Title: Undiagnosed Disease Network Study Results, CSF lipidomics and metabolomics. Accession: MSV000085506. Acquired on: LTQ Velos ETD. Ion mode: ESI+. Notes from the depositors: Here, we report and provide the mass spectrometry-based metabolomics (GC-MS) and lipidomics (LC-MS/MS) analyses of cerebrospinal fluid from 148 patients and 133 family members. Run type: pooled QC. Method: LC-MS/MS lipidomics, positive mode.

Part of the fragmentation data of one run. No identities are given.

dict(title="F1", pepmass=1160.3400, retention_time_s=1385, peaks={
    341.0245: 0.082,
    355.1101: 0.280,
    371.0952: 0.144,
    429.0610: 0.658,
    445.0316: 0.060,
    503.1542: 0.321,
    593.0810: 0.089,
    650.8501: 0.066,
    755.2270: 0.058,
    1071.0382: 0.075,
    1088.9507: 0.061,
    1110.1099: 0.263,
    1111.2422: 1.000,
    1125.1257: 0.172
})

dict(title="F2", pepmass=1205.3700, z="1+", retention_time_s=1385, peaks={
    832.8434: 0.050,
    836.5565: 0.070,
    852.8952: 0.094,
    1087.8459: 0.075,
    1089.7086: 0.150,
    1116.1367: 0.092,
    1117.1016: 0.284,
    1120.5625: 0.048,
    1124.8130: 0.070,
    1140.4178: 0.123,
    1144.9114: 0.080,
    1145.7118: 0.111,
    1147.6259: 1.000,
    1188.9974: 0.180
})

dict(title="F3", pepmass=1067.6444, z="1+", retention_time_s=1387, peaks={
    215.1478: 0.020,
    297.0965: 0.021,
    338.0278: 0.022,
    343.9355: 0.022,
    675.2078: 0.022,
    690.9924: 0.021,
    787.3320: 0.173,
    832.0843: 0.020,
    843.3951: 0.779,
    899.4579: 1.000,
    931.6022: 0.025,
    955.5208: 0.976,
    1011.5865: 0.178
})

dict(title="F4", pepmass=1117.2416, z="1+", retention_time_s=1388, peaks={
    893.0065: 0.108,
    979.8254: 0.100,
    981.1450: 0.210,
    995.1811: 0.176,
    1011.2411: 0.475,
    1068.5096: 0.178,
    1069.2648: 0.335,
    1076.8568: 0.103,
    1081.9279: 0.150,
    1083.0687: 1.000,
    1085.0054: 0.161,
    1099.8508: 0.130,
    1101.1360: 0.412,
    1102.2026: 0.081
})

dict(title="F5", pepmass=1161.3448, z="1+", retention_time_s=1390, peaks={
    280.9882: 0.224,
    355.0430: 0.329,
    356.1648: 0.343,
    803.8269: 0.272,
    939.7973: 0.191,
    968.1757: 0.174,
    1071.9240: 0.179,
    1073.9362: 0.363,
    1089.8698: 0.337,
    1111.6144: 0.211,
    1112.4811: 0.167,
    1113.2579: 1.000,
    1127.1891: 0.325,
    1145.3411: 0.487
})

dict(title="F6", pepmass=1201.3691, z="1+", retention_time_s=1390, peaks={
    809.7406: 0.282,
    810.6296: 0.204,
    832.6946: 0.133,
    1021.2301: 0.123,
    1024.9703: 0.121,
    1041.0126: 0.256,
    1099.1217: 0.169,
    1105.6587: 0.123,
    1115.0503: 1.000,
    1118.4897: 0.317,
    1143.8998: 0.432,
    1165.7518: 0.136,
    1184.8805: 0.320,
    1186.2332: 0.146
})

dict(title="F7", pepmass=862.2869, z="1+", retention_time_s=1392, peaks={
    207.1276: 0.074,
    237.0633: 1.000,
    281.0995: 0.030,
    311.0885: 0.159,
    355.0762: 0.091,
    371.0588: 0.111,
    385.0981: 0.057,
    429.0029: 0.048,
    445.1005: 0.075,
    459.1387: 0.066,
    519.0745: 0.035,
    533.1541: 0.051,
    607.1663: 0.062,
    681.1644: 0.036
})

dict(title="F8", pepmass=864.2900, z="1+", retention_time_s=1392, peaks={
    163.0607: 0.021,
    207.0693: 0.024,
    223.0644: 0.026,
    237.0797: 1.000,
    238.0804: 0.271,
    239.0764: 0.237,
    311.0987: 0.047
})

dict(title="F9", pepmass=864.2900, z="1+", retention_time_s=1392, peaks={
    207.0162: 0.083,
    237.0193: 1.000,
    238.0112: 0.305,
    238.9976: 0.280,
    311.0170: 0.112,
    312.0592: 0.073,
    313.0465: 0.068,
    355.0405: 0.065,
    357.0422: 0.047,
    371.0653: 0.070,
    373.0250: 0.058,
    447.0998: 0.051,
    609.1153: 0.055,
    683.1921: 0.049
})

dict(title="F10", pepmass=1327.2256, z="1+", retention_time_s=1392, peaks={
    1101.1969: 0.101,
    1115.0223: 0.208,
    1188.9437: 0.864,
    1203.1011: 0.158,
    1204.0804: 0.086,
    1205.1160: 0.401,
    1219.9929: 0.088,
    1221.0507: 0.351,
    1263.0857: 0.076,
    1275.8054: 0.073,
    1277.0232: 1.000,
    1285.9185: 0.069,
    1292.8805: 0.722,
    1293.6484: 0.075
})

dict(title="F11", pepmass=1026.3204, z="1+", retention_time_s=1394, peaks={
    237.0929: 0.109,
    681.1930: 0.029,
    755.2454: 0.049,
    976.4104: 0.162,
    977.2677: 1.000
})

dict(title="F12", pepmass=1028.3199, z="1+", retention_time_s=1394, peaks={
    163.0608: 0.044,
    207.0691: 0.044,
    223.0641: 0.053,
    237.0797: 1.000,
    238.0804: 0.246,
    239.0765: 0.166,
    281.0516: 0.021,
    311.0988: 0.060,
    312.0988: 0.021
})

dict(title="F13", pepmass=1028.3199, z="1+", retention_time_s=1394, peaks={
    237.0792: 0.108,
    238.0577: 0.033,
    756.2869: 0.028,
    757.2355: 0.039,
    977.8095: 0.191,
    978.5946: 0.567,
    979.2803: 1.000
})

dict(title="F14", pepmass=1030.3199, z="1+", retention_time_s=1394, peaks={
    163.0609: 0.049,
    207.0692: 0.047,
    223.0642: 0.052,
    225.0583: 0.024,
    237.0798: 1.000,
    238.0806: 0.416,
    239.0767: 0.414,
    240.0775: 0.071,
    311.0989: 0.052,
    312.0992: 0.031,
    313.0958: 0.036
})

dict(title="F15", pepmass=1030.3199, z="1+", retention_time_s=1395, peaks={
    237.0822: 0.083,
    238.0845: 0.040,
    239.0415: 0.037,
    758.2296: 0.029,
    978.7224: 0.038,
    980.2443: 1.000,
    981.2305: 0.951
})

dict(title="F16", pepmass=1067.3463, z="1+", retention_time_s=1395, peaks={
    956.5179: 0.073,
    957.6886: 0.147,
    980.9811: 0.023,
    1012.5806: 0.178,
    1013.5740: 1.000,
    1014.6326: 0.031
})

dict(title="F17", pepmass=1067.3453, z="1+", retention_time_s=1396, peaks={
    900.5759: 0.038,
    956.5648: 0.191,
    1005.7900: 0.021,
    1011.9312: 0.154,
    1012.6257: 1.000
})

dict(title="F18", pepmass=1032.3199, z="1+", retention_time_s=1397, peaks={
    163.0609: 0.052,
    207.0690: 0.046,
    208.0690: 0.026,
    209.0654: 0.040,
    223.0645: 0.053,
    225.0596: 0.040,
    237.0798: 1.000,
    238.0805: 0.553,
    239.0767: 0.808,
    240.0775: 0.221,
    241.0731: 0.099,
    311.0990: 0.044,
    312.0995: 0.033,
    313.0962: 0.058
})

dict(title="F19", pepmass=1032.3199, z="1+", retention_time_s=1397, peaks={
    237.0779: 0.048,
    238.0626: 0.024,
    239.0781: 0.035,
    980.1568: 0.022,
    982.1177: 1.000,
    983.1362: 0.556
})

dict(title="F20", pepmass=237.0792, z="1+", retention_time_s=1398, peaks={
    105.0661: 1.000,
    135.1074: 0.250,
    172.1615: 0.094,
    177.0139: 0.143,
    181.0963: 0.267,
    207.1875: 0.350,
    218.2488: 0.485,
    219.1443: 0.719,
    221.0636: 0.112,
    235.0649: 0.183
})

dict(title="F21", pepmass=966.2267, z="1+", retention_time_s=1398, peaks={
    147.0659: 0.359,
    149.0452: 0.728,
    207.0331: 0.114,
    221.0847: 0.750,
    225.0435: 0.208,
    239.0953: 0.177,
    281.0515: 0.292,
    299.0629: 0.117,
    341.0186: 0.139,
    400.9855: 0.222,
    460.9524: 0.337,
    534.9709: 0.487,
    594.9380: 0.591,
    668.9573: 1.000
})

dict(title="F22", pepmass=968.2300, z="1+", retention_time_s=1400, peaks={
    147.0659: 0.472,
    149.0452: 1.000,
    221.0848: 0.783,
    225.0436: 0.210,
    281.0509: 0.198,
    462.9524: 0.199,
    534.9723: 0.260,
    535.9719: 0.238,
    536.9689: 0.361,
    595.9364: 0.240,
    596.9370: 0.508,
    668.9581: 0.302,
    669.9564: 0.374,
    670.9553: 0.961
})

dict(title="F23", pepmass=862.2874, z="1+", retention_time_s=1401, peaks={
    206.9532: 0.072,
    237.0298: 1.000,
    311.0320: 0.146,
    354.9890: 0.085,
    371.1271: 0.099,
    385.1321: 0.052,
    445.1068: 0.092,
    459.0654: 0.057,
    532.9612: 0.044,
    607.1163: 0.081,
    677.7675: 0.060,
    681.2265: 0.044,
    802.6734: 0.497,
    803.6599: 0.203
})

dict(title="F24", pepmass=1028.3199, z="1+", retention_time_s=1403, peaks={
    163.0606: 0.039,
    207.0690: 0.045,
    223.0642: 0.048,
    237.0796: 1.000,
    238.0802: 0.227,
    239.0762: 0.145,
    311.0985: 0.058
})

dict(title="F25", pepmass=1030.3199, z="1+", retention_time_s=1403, peaks={
    163.0607: 0.045,
    207.0692: 0.040,
    223.0645: 0.054,
    225.0606: 0.022,
    237.0795: 1.000,
    238.0801: 0.391,
    239.0762: 0.410,
    240.0770: 0.078,
    311.0997: 0.040,
    312.0989: 0.029,
    313.0962: 0.038
})

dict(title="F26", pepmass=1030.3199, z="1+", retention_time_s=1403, peaks={
    237.0389: 0.048,
    238.1197: 0.021,
    239.1090: 0.028,
    979.0801: 0.023,
    980.3819: 0.244,
    981.2839: 1.000
})

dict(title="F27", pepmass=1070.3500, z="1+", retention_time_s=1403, peaks={
    440.2668: 0.034,
    785.4160: 0.109,
    786.2492: 0.056,
    957.6066: 0.164,
    958.6405: 0.271,
    981.9614: 0.032,
    982.8489: 0.081,
    985.8114: 0.050,
    1011.0421: 0.035,
    1013.2923: 0.373,
    1014.5610: 1.000,
    1015.3799: 0.098,
    1017.6057: 0.085,
    1034.1862: 0.040
})

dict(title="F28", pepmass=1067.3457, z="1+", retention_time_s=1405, peaks={
    955.6188: 0.025,
    956.5817: 0.132,
    1011.7975: 0.120,
    1012.6647: 1.000
})

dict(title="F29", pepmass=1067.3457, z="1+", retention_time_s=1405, peaks={
    843.3987: 0.036,
    899.4574: 0.201,
    955.5206: 1.000,
    1011.5825: 0.112
})

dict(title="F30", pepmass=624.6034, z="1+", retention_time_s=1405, peaks={
    368.3060: 0.344,
    384.3194: 0.679,
    535.9694: 0.364,
    536.9625: 0.517,
    566.5991: 0.676,
    567.2578: 0.602,
    568.3083: 0.621,
    588.4562: 0.577,
    596.3207: 0.403,
    597.1237: 0.249,
    606.5498: 1.000,
    607.5604: 0.393,
    610.8107: 0.503,
    615.6439: 0.882
})
